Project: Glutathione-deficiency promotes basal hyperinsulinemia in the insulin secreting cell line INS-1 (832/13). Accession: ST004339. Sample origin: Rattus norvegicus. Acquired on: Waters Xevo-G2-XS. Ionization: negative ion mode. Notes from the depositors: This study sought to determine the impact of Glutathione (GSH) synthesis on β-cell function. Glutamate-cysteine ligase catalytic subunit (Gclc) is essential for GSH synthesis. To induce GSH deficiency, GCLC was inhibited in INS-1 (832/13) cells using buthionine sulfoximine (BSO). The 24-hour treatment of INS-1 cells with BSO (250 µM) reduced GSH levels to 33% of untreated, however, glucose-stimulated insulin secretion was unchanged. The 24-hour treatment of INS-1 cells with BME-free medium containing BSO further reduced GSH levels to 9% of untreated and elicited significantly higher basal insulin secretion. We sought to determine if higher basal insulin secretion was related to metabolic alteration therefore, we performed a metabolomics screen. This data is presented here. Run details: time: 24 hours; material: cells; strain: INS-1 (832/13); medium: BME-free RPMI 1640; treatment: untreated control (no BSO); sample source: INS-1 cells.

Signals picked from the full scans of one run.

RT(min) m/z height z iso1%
5.13 1196.045 6.4e3 - -
5.13 1166.033 5.9e3 - -
5.13 690.990 1.2e4 - -
5.13 1040.986 8.4e3 - -
5.13 1152.031 7.3e3 - -
5.13 853.019 7.3e3 - -
5.13 714.936 7.0e3 - -
5.14 807.995 1.1e4 - -
5.14 780.033 9.7e3 - -
5.14 50.135 8.1e3 - -
5.15 223.173 4.0e4 - -
5.15 552.703 3.1e4 - -
5.15 470.536 1.3e4 - -
5.15 879.187 1.5e4 - -
5.15 552.279 1.4e4 - -
5.15 1168.994 7.8e3 - -
5.15 675.028 6.4e3 - -
5.16 634.623 4.3e4 - -
5.16 552.463 3.7e4 - -
5.16 470.254 8.2e3 - -
5.16 147.069 6.0e3 - -
5.16 1181.042 6.6e3 - -
5.17 388.327 1.9e4 - -
5.17 947.347 8.3e3 - -
5.17 634.504 2.6e4 - -
5.17 797.695 2.5e4 - -
5.18 797.562 8.7e4 - -
5.18 554.039 2.8e4 - -
5.18 964.056 2.4e4 - -
5.18 1017.040 6.7e3 - -
5.18 883.058 6.0e3 - -
5.18 1194.048 8.5e4 1 33
5.18 147.065 6.7e3 - -
5.18 263.096 6.4e3 - -
5.19 224.024 7.6e4 - -
5.19 800.050 2.8e4 1 21
5.19 1083.011 1.1e4 - -
5.19 950.041 7.8e3 - -
5.19 786.033 8.4e3 - -
5.19 593.017 7.6e3 - -
